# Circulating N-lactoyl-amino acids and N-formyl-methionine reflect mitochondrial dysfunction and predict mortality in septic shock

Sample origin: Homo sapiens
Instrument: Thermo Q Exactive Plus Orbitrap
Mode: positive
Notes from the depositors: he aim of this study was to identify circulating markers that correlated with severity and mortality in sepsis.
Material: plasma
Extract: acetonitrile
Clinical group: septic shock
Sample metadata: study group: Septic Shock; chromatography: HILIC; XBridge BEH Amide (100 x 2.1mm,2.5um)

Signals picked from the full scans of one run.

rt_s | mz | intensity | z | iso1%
263 | 247.106 | 8.3e4 | - | -
263 | 267.155 | 6.7e4 | - | -
263 | 103.039 | 6.4e4 | - | -
263 | 610.359 | 5.1e4 | - | -
264 | 100.076 | 7.5e5 | - | -
264 | 268.090 | 5.6e5 | 1 | 12
264 | 295.214 | 3.5e5 | 2 | 38
264 | 189.073 | 3.2e5 | - | -
264 | 293.136 | 3.0e5 | - | -
264 | 160.097 | 3.0e5 | - | -
264 | 772.448 | 2.0e5 | - | -
264 | 616.369 | 1.9e5 | 1 | 31
264 | 152.071 | 1.6e5 | - | -
264 | 279.134 | 1.4e5 | - | -
264 | 159.149 | 1.4e5 | - | -
264 | 919.885 | 1.4e5 | - | -
264 | 589.421 | 1.0e5 | - | -
264 | 134.118 | 1.0e5 | - | -
264 | 182.081 | 1.0e5 | - | -
264 | 223.169 | 9.4e4 | - | -
264 | 240.084 | 9.3e4 | - | -
264 | 135.044 | 8.7e4 | - | -
264 | 224.101 | 5.6e4 | - | -
264 | 116.082 | 4.9e4 | - | -
264 | 583.341 | 4.6e4 | - | -
264 | 115.095 | 4.5e4 | - | -
264 | 158.129 | 4.3e4 | - | -
265 | 274.165 | 4.5e5 | - | -
265 | 292.174 | 2.0e5 | 2 | 39
265 | 284.064 | 1.5e5 | - | -
265 | 140.038 | 1.0e5 | - | -
265 | 348.238 | 7.5e4 | - | -
265 | 237.087 | 7.0e4 | - | -
265 | 257.115 | 5.3e4 | - | -
265 | 257.226 | 4.3e4 | - | -
267 | 906.941 | 5.1e5 | 1 | 26
267 | 267.059 | 4.8e5 | - | -
267 | 132.097 | 4.5e5 | - | -
267 | 132.106 | 3.4e5 | - | -
267 | 132.098 | 3.1e5 | - | -
267 | 237.019 | 3.0e5 | - | -
267 | 158.081 | 2.3e5 | - | -
267 | 857.803 | 2.0e5 | 1 | 16
267 | 604.333 | 1.8e5 | 1 | 38
267 | 291.120 | 1.8e5 | - | -
267 | 127.050 | 1.8e5 | - | -
267 | 132.109 | 1.8e5 | - | -
267 | 275.124 | 1.5e5 | - | -
267 | 188.128 | 1.5e5 | - | -
267 | 330.158 | 1.3e5 | - | -
267 | 297.106 | 9.7e4 | - | -
267 | 197.078 | 9.6e4 | - | -
267 | 816.821 | 9.3e4 | - | -
267 | 98.071 | 8.9e4 | - | -
267 | 181.053 | 6.8e4 | - | -
267 | 249.110 | 6.5e4 | - | -
268 | 188.176 | 1.0e6 | 1 | 10
268 | 88.076 | 5.6e5 | - | -
268 | 137.071 | 3.0e5 | - | -
268 | 490.316 | 2.9e5 | 1 | 28
268 | 176.066 | 2.7e5 | - | -
268 | 165.014 | 2.6e5 | - | -
268 | 194.079 | 2.3e5 | - | -
268 | 353.192 | 2.0e5 | - | -
268 | 156.066 | 1.9e5 | - | -
268 | 475.247 | 1.7e5 | - | -
268 | 215.103 | 1.6e5 | - | -
268 | 205.155 | 1.6e5 | - | -
268 | 430.161 | 1.6e5 | - | -
268 | 196.058 | 1.1e5 | - | -
268 | 217.068 | 1.1e5 | - | -
268 | 231.134 | 9.6e4 | - | -
268 | 928.921 | 8.3e4 | - | -
268 | 642.328 | 8.0e4 | 2 | 83
268 | 139.050 | 7.3e4 | - | -
268 | 386.124 | 7.2e4 | - | -
268 | 89.071 | 6.6e4 | - | -
268 | 501.199 | 6.0e4 | - | -
268 | 289.071 | 5.3e4 | - | -
268 | 274.201 | 5.3e4 | - | -
268 | 203.081 | 5.1e4 | - | -
268 | 171.113 | 4.5e4 | - | -
268 | 136.062 | 4.5e4 | - | -
268 | 195.121 | 4.5e4 | - | -
269 | 86.060 | 1.2e6 | - | -
269 | 186.113 | 1.1e6 | 1 | 9
269 | 122.081 | 9.9e5 | - | -
269 | 129.102 | 5.4e5 | - | -
269 | 138.055 | 3.5e5 | - | -
269 | 359.124 | 2.4e5 | - | -
269 | 72.081 | 1.6e5 | - | -
269 | 126.055 | 1.5e5 | - | -
269 | 120.066 | 1.1e5 | - | -
269 | 346.222 | 9.9e4 | - | -
269 | 237.183 | 9.5e4 | - | -
269 | 504.186 | 9.5e4 | - | -
269 | 73.076 | 8.5e4 | - | -
269 | 242.113 | 8.0e4 | - | -
269 | 99.067 | 8.0e4 | - | -
269 | 195.024 | 7.6e4 | - | -
269 | 324.080 | 7.5e4 | - | -
269 | 96.044 | 6.0e4 | - | -
269 | 565.262 | 5.0e4 | - | -
269 | 164.071 | 4.9e4 | - | -
269 | 89.035 | 4.7e4 | - | -
270 | 184.058 | 6.2e5 | - | -
270 | 162.076 | 5.6e5 | - | -
270 | 222.097 | 5.5e5 | 1 | 9
270 | 186.076 | 4.5e5 | 1 | 8
270 | 104.992 | 3.0e5 | - | -
270 | 206.040 | 2.9e5 | - | -
270 | 277.176 | 2.7e5 | - | -
270 | 592.369 | 2.6e5 | 1 | 33
270 | 132.066 | 2.4e5 | - | -
270 | 75.055 | 2.2e5 | - | -
270 | 199.058 | 1.3e5 | - | -
270 | 192.102 | 1.2e5 | - | -
270 | 321.078 | 8.8e4 | - | -
270 | 951.911 | 7.4e4 | - | -
270 | 151.084 | 5.6e4 | - | -
271 | 187.058 | 1.0e6 | - | -
271 | 87.063 | 7.8e5 | - | -
271 | 128.071 | 7.3e5 | 1 | 5
271 | 74.096 | 6.6e5 | - | -
271 | 104.071 | 4.0e5 | - | -
271 | 184.037 | 3.6e5 | - | -
271 | 128.954 | 2.8e5 | - | -
271 | 144.066 | 2.3e5 | - | -
271 | 165.076 | 2.1e5 | - | -
271 | 465.169 | 2.0e5 | - | -
271 | 121.040 | 1.8e5 | - | -
271 | 80.948 | 1.5e5 | - | -
271 | 90.055 | 1.5e5 | - | -
271 | 398.254 | 1.5e5 | - | -
271 | 127.087 | 9.6e4 | - | -
271 | 279.031 | 7.4e4 | - | -
271 | 146.980 | 7.3e4 | - | -
271 | 288.087 | 7.2e4 | - | -
271 | 144.928 | 7.1e4 | - | -
271 | 235.071 | 6.0e4 | - | -
271 | 82.945 | 5.7e4 | - | -
271 | 117.102 | 5.3e4 | - | -
271 | 375.098 | 4.8e4 | - | -
271 | 302.038 | 4.4e4 | - | -
271 | 602.317 | 4.3e4 | - | -
273 | 154.047 | 1.1e6 | - | -
273 | 162.014 | 8.7e5 | - | -
273 | 194.022 | 4.4e5 | - | -
273 | 85.028 | 2.8e5 | - | -
273 | 926.912 | 2.8e5 | - | -
273 | 243.139 | 2.2e5 | - | -
273 | 148.043 | 1.7e5 | - | -
273 | 306.002 | 1.7e5 | - | -
273 | 937.334 | 1.3e5 | - | -
273 | 220.151 | 1.0e5 | - | -
273 | 558.163 | 1.0e5 | - | -
273 | 72.044 | 9.7e4 | - | -
273 | 159.065 | 6.6e4 | - | -
273 | 203.053 | 5.8e4 | - | -
273 | 151.056 | 5.4e4 | - | -
274 | 246.095 | 1.0e6 | - | -
274 | 102.055 | 4.0e5 | - | -
274 | 627.168 | 2.0e5 | - | -
274 | 200.128 | 1.8e5 | - | -
274 | 151.058 | 1.4e5 | - | -
274 | 157.061 | 1.2e5 | - | -
274 | 87.026 | 1.1e5 | - | -
274 | 222.155 | 8.2e4 | - | -
274 | 195.113 | 7.3e4 | - | -
275 | 418.025 | 1.2e6 | 1 | 16
275 | 519.088 | 9.1e5 | 1 | 19
275 | 302.196 | 7.3e5 | 1 | 15
275 | 390.009 | 6.4e5 | - | -
275 | 262.038 | 5.6e5 | 1 | 9
275 | 440.007 | 4.3e5 | - | -
275 | 561.072 | 3.0e5 | - | -
275 | 433.999 | 2.8e5 | - | -
275 | 280.174 | 2.3e5 | - | -
275 | 116.107 | 1.3e5 | - | -
276 | 743.177 | 8.3e5 | 2 | 75
276 | 898.150 | 7.5e5 | - | -
276 | 983.239 | 4.8e5 | - | -
276 | 324.058 | 3.6e5 | - | -
276 | 307.163 | 3.0e5 | - | -
276 | 625.369 | 2.0e5 | - | -
276 | 610.357 | 1.4e5 | - | -
276 | 920.131 | 1.2e5 | - | -
276 | 532.094 | 9.3e4 | - | -
277 | 961.257 | 7.6e5 | 1 | 65
277 | 224.116 | 6.0e5 | - | -
277 | 732.185 | 5.7e5 | 2 | 91
277 | 338.236 | 5.4e5 | - | -
277 | 258.024 | 5.2e5 | - | -
277 | 126.012 | 4.5e5 | - | -
277 | 125.004 | 4.2e5 | - | -
277 | 197.092 | 4.0e5 | - | -
277 | 156.022 | 2.9e5 | - | -
277 | 227.005 | 2.7e5 | - | -
277 | 215.103 | 2.6e5 | - | -
277 | 243.065 | 2.6e5 | - | -
